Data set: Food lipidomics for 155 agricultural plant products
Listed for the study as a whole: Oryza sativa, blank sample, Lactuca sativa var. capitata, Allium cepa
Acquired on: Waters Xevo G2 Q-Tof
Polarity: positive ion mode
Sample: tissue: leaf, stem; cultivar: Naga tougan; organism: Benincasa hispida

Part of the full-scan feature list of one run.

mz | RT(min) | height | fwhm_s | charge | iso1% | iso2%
864.8613 | 10.81 | 4.4e2 | 3 | - | - | -
689.4859 | 10.81 | 3.9e2 | 3 | - | - | -
712.4596 | 10.81 | 3.8e2 | 2 | - | - | -
207.1582 | 10.82 | 6.2e2 | 5 | - | - | -
893.5231 | 10.82 | 6.0e2 | 3 | - | - | -
338.3398 | 10.82 | 5.0e2 | 3 | - | - | -
190.9585 | 10.83 | 9.9e2 | 11 | - | - | -
155.1184 | 10.83 | 8.4e2 | 2 | - | - | -
894.5491 | 10.83 | 5.2e2 | 4 | - | - | -
156.1356 | 10.83 | 3.8e2 | 2 | - | - | -
756.5613 | 10.83 | 3.3e2 | 3 | - | - | -
188.9593 | 10.83 | 1.2e3 | 18 | - | - | -
963.9335 | 10.83 | 3.2e2 | 1 | - | - | -
156.1402 | 10.84 | 3.8e2 | 2 | - | - | -
871.5752 | 10.84 | 1.3e3 | 6 | - | - | -
114.0920 | 10.84 | 7.5e2 | 6 | - | - | -
207.1587 | 10.85 | 5.1e2 | 2 | - | - | -
710.4776 | 10.85 | 4.7e2 | 3 | - | - | -
537.4491 | 10.85 | 3.2e2 | 3 | - | - | -
139.1231 | 10.85 | 7.5e2 | 6 | - | - | -
171.1295 | 10.86 | 4.4e2 | 1 | - | - | -
137.1092 | 10.86 | 3.5e2 | 3 | - | - | -
142.1232 | 10.86 | 5.9e2 | 1 | - | - | -
125.1094 | 10.87 | 6.1e2 | 7 | - | - | -
450.3571 | 10.87 | 3.4e2 | 1 | - | - | -
536.4324 | 10.87 | 7.6e2 | 4 | - | - | -
151.1233 | 10.87 | 5.3e2 | 7 | - | - | -
338.3449 | 10.87 | 3.4e2 | 3 | - | - | -
714.5115 | 10.87 | 6.7e2 | 3 | - | - | -
907.5356 | 10.87 | 3.3e2 | 2 | - | - | -
111.0926 | 10.88 | 1.1e3 | 21 | - | - | -
171.1503 | 10.88 | 5.6e2 | 9 | - | - | -
893.5514 | 10.88 | 3.8e2 | 2 | - | - | -
301.2169 | 10.88 | 4.7e2 | 4 | - | - | -
712.4786 | 10.88 | 4.0e2 | 3 | - | - | -
872.5902 | 10.88 | 4.0e2 | 5 | - | - | -
155.1247 | 10.89 | 3.4e2 | 3 | - | - | -
1235.0744 | 10.90 | 3.9e2 | 1 | - | - | -
716.5117 | 10.90 | 3.2e2 | 6 | - | - | -
954.9219 | 10.90 | 9.2e2 | 2 | - | - | -
170.1359 | 10.90 | 8.1e2 | 2 | - | - | -
1044.9851 | 10.90 | 3.2e2 | 2 | - | - | -
392.2861 | 10.91 | 4.8e2 | 4 | - | - | -
171.1527 | 10.91 | 5.2e2 | 3 | - | - | -
756.5516 | 10.91 | 4.4e2 | 4 | - | - | -
207.1545 | 10.91 | 4.2e2 | 2 | - | - | -
796.7455 | 10.92 | 5.9e2 | 2 | - | - | -
537.4401 | 10.92 | 4.4e2 | 2 | - | - | -
981.9264 | 10.92 | 4.0e2 | 2 | - | - | -
118.0879 | 10.92 | 3.9e2 | 3 | - | - | -
862.8682 | 10.92 | 6.4e2 | 2 | - | - | -
114.0961 | 10.92 | 4.4e2 | 2 | - | - | -
125.1053 | 10.93 | 6.5e2 | 3 | - | - | -
427.3791 | 10.93 | 5.2e2 | 8 | - | - | -
980.8981 | 10.93 | 6.9e2 | 3 | - | - | -
1044.9758 | 10.93 | 6.8e2 | 3 | - | - | -
998.9569 | 10.93 | 4.0e2 | 2 | - | - | -
892.5347 | 10.93 | 3.7e2 | 3 | - | - | -
1044.7766 | 10.94 | 6.4e2 | 7 | - | - | -
450.3620 | 10.94 | 4.2e2 | 4 | - | - | -
129.1079 | 10.94 | 4.2e2 | 5 | - | - | -
871.5751 | 10.94 | 1.0e3 | 4 | - | - | -
1044.7879 | 10.94 | 8.1e2 | 3 | - | - | -
690.5091 | 10.94 | 6.8e2 | 3 | - | - | -
392.2914 | 10.94 | 6.4e2 | 4 | - | - | -
1045.9386 | 10.94 | 6.3e2 | 4 | - | - | -
1047.7776 | 10.94 | 3.2e2 | 5 | - | - | -
926.8857 | 10.95 | 1.7e3 | 5 | 1 | 58 | -
1045.9567 | 10.95 | 1.1e3 | 6 | - | - | -
894.5399 | 10.95 | 8.0e2 | 3 | - | - | -
968.9137 | 10.95 | 7.3e2 | 4 | - | - | -
712.4858 | 10.95 | 3.6e2 | 3 | - | - | -
780.5556 | 10.96 | 6.3e2 | 3 | - | - | -
392.2815 | 10.96 | 6.0e2 | 3 | - | - | -
199.1688 | 10.96 | 5.6e2 | 2 | - | - | -
960.8722 | 10.96 | 4.3e2 | 3 | - | - | -
958.9052 | 10.96 | 4.0e2 | 3 | - | - | -
959.8494 | 10.97 | 3.6e2 | 4 | - | - | -
1043.7720 | 10.98 | 1.1e3 | 4 | - | - | -
873.5653 | 10.98 | 4.0e2 | 2 | - | - | -
997.9441 | 10.98 | 1.5e3 | 6 | 1 | 30 | -
982.9237 | 10.98 | 1.1e3 | 6 | - | - | -
905.8820 | 10.98 | 4.0e2 | 2 | - | - | -
167.0360 | 10.98 | 3.6e2 | 7 | - | - | -
995.9278 | 10.99 | 1.6e3 | 8 | - | - | -
980.9177 | 10.99 | 1.2e3 | 6 | - | - | -
983.9397 | 10.99 | 8.5e2 | 5 | - | - | -
712.4984 | 10.99 | 4.0e2 | 2 | - | - | -
121.1235 | 10.99 | 3.2e2 | 4 | - | - | -
170.1303 | 11.00 | 1.5e3 | 18 | - | - | -
1024.9447 | 11.00 | 4.3e2 | 5 | - | - | -
690.4990 | 11.00 | 4.2e2 | 4 | - | - | -
1277.1604 | 11.00 | 3.8e2 | 2 | - | - | -
928.8973 | 11.00 | 3.3e2 | 5 | - | - | -
251.1815 | 11.00 | 3.2e2 | 3 | - | - | -
968.9209 | 11.01 | 7.4e2 | 1 | - | - | -
427.3739 | 11.01 | 6.9e2 | 1 | - | - | -
915.9078 | 11.01 | 5.0e2 | 3 | - | - | -
1248.0787 | 11.01 | 4.8e2 | 7 | - | - | -
1043.7900 | 11.01 | 5.4e2 | 3 | - | - | -
183.1468 | 11.02 | 9.2e2 | 5 | - | - | -
1045.9231 | 11.02 | 4.0e2 | 1 | - | - | -
871.5806 | 11.02 | 1.0e3 | 1 | - | - | -
1044.7589 | 11.02 | 3.4e2 | 2 | - | - | -
758.5647 | 11.02 | 3.4e2 | 4 | - | - | -
756.5579 | 11.03 | 5.8e2 | 4 | - | - | -
301.2123 | 11.03 | 4.6e2 | 2 | - | - | -
980.9061 | 11.03 | 1.1e3 | 2 | - | - | -
957.8887 | 11.03 | 5.7e2 | 2 | - | - | -
155.1223 | 11.03 | 4.5e2 | 2 | - | - | -
169.1339 | 11.03 | 1.7e3 | 35 | - | - | -
688.4913 | 11.03 | 8.0e2 | 6 | - | - | -
716.5326 | 11.03 | 3.7e2 | 3 | - | - | -
427.3854 | 11.04 | 5.1e2 | 3 | - | - | -
1277.1722 | 11.04 | 4.7e2 | 1 | 1 | 32 | -
907.5240 | 11.04 | 3.6e2 | 2 | - | - | -
981.9199 | 11.04 | 8.5e2 | 6 | - | - | -
689.4898 | 11.05 | 4.8e2 | 2 | - | - | -
693.4376 | 11.05 | 4.0e2 | 2 | - | - | -
156.1395 | 11.06 | 4.3e2 | 12 | - | - | -
139.1292 | 11.06 | 3.2e2 | 2 | - | - | -
171.1315 | 11.06 | 5.8e2 | 2 | - | - | -
1247.0900 | 11.06 | 5.6e2 | 4 | - | - | -
917.9075 | 11.06 | 3.3e2 | 2 | - | - | -
147.9320 | 11.07 | 1.4e3 | 10 | - | - | -
151.1226 | 11.07 | 5.8e2 | 11 | - | - | -
170.1551 | 11.07 | 6.1e2 | 4 | - | - | -
158.1516 | 11.07 | 4.1e2 | 2 | - | - | -
149.9322 | 11.08 | 1.2e3 | 39 | - | - | -
151.1265 | 11.08 | 6.1e2 | 5 | - | - | -
139.1245 | 11.08 | 5.5e2 | 4 | - | - | -
279.1579 | 11.08 | 3.6e2 | 3 | - | - | -
190.9576 | 11.08 | 1.0e3 | 7 | - | - | -
690.5101 | 11.08 | 6.9e2 | 8 | - | - | -
916.8842 | 11.09 | 1.2e3 | 2 | - | - | -
392.2831 | 11.10 | 6.8e2 | 2 | - | - | -
338.3470 | 11.10 | 5.2e2 | 1 | - | - | -
708.7644 | 11.10 | 5.7e2 | 1 | - | - | -
392.2921 | 11.10 | 5.1e2 | 5 | - | - | -
940.9016 | 11.10 | 3.2e2 | 2 | - | - | -
929.9201 | 11.10 | 6.8e2 | 2 | - | - | -
894.5262 | 11.10 | 3.3e2 | 2 | - | - | -
955.9265 | 11.11 | 1.1e3 | 5 | - | - | -
942.9241 | 11.11 | 5.6e2 | 7 | - | - | -
695.4484 | 11.11 | 4.7e2 | 2 | - | - | -
958.9521 | 11.11 | 4.5e2 | 4 | - | - | -
1035.9828 | 11.11 | 4.9e2 | 2 | - | - | -
537.4430 | 11.12 | 3.8e2 | 5 | - | - | -
712.4828 | 11.12 | 5.8e2 | 2 | - | - | -
207.1591 | 11.12 | 3.8e2 | 5 | - | - | -
689.4875 | 11.12 | 3.5e2 | 3 | - | - | -
957.9429 | 11.13 | 1.3e3 | 5 | - | - | -
338.3391 | 11.13 | 5.2e2 | 3 | - | - | -
1300.1422 | 11.13 | 3.5e2 | 2 | - | - | -
956.9235 | 11.13 | 1.7e3 | 5 | 1 | 55 | 12
871.5590 | 11.13 | 8.4e2 | 2 | - | - | -
114.0938 | 11.14 | 1.1e3 | 1 | - | - | -
1037.9694 | 11.14 | 7.4e2 | 2 | - | - | -
188.9623 | 11.14 | 6.6e2 | 4 | - | - | -
142.1255 | 11.14 | 4.9e2 | 2 | - | - | -
871.5731 | 11.14 | 1.1e3 | 12 | - | - | -
893.5528 | 11.14 | 4.8e2 | 2 | - | - | -
917.9078 | 11.14 | 4.1e2 | 2 | - | - | -
1014.9267 | 11.14 | 3.4e2 | 3 | - | - | -
188.9563 | 11.14 | 1.1e3 | 1 | - | - | -
156.1372 | 11.14 | 6.2e2 | 3 | - | - | -
114.0883 | 11.15 | 6.4e2 | 3 | - | - | -
190.9610 | 11.15 | 6.2e2 | 2 | - | - | -
129.1011 | 11.15 | 4.2e2 | 9 | - | - | -
1085.8362 | 11.15 | 4.5e2 | 2 | - | - | -
1085.8147 | 11.16 | 6.0e2 | 3 | - | - | -
536.4362 | 11.16 | 7.9e2 | 6 | - | - | -
1037.9785 | 11.17 | 1.4e3 | 6 | - | - | -
149.0239 | 11.17 | 9.2e2 | 18 | - | - | -
1064.9531 | 11.17 | 4.0e2 | 3 | - | - | -
998.9597 | 11.17 | 3.8e2 | 1 | - | - | -
167.0389 | 11.17 | 4.9e2 | 2 | - | - | -
1035.9595 | 11.18 | 1.8e3 | 6 | - | - | -
207.1618 | 11.18 | 4.6e2 | 2 | - | - | -
691.5019 | 11.18 | 3.9e2 | 3 | - | - | -
125.1012 | 11.18 | 3.9e2 | 3 | - | - | -
714.5024 | 11.18 | 7.7e2 | 2 | - | - | -
279.1575 | 11.18 | 4.9e2 | 1 | - | - | -
1083.7915 | 11.19 | 8.7e2 | 4 | - | - | -
688.4898 | 11.19 | 6.0e2 | 1 | - | - | -
1038.9744 | 11.19 | 5.3e2 | 4 | - | - | -
695.4631 | 11.19 | 4.0e2 | 3 | - | - | -
956.9048 | 11.19 | 7.4e2 | 2 | - | - | -
1086.8076 | 11.19 | 5.3e2 | 3 | - | - | -
1084.8163 | 11.19 | 4.7e2 | 4 | - | - | -
688.4793 | 11.20 | 9.2e2 | 3 | - | - | -
1022.9620 | 11.20 | 8.7e2 | 5 | 1 | 55 | -
712.4918 | 11.20 | 4.9e2 | 6 | - | - | -
893.5266 | 11.20 | 4.5e2 | 3 | - | - | -
129.1053 | 11.20 | 4.4e2 | 3 | - | - | -
392.2819 | 11.20 | 3.8e2 | 2 | - | - | -
1111.0160 | 11.20 | 3.7e2 | 2 | - | - | -
894.5459 | 11.20 | 6.0e2 | 3 | 1 | 26 | -
301.2196 | 11.20 | 4.2e2 | 3 | - | - | -
1083.8519 | 11.20 | 4.1e2 | 3 | - | - | -
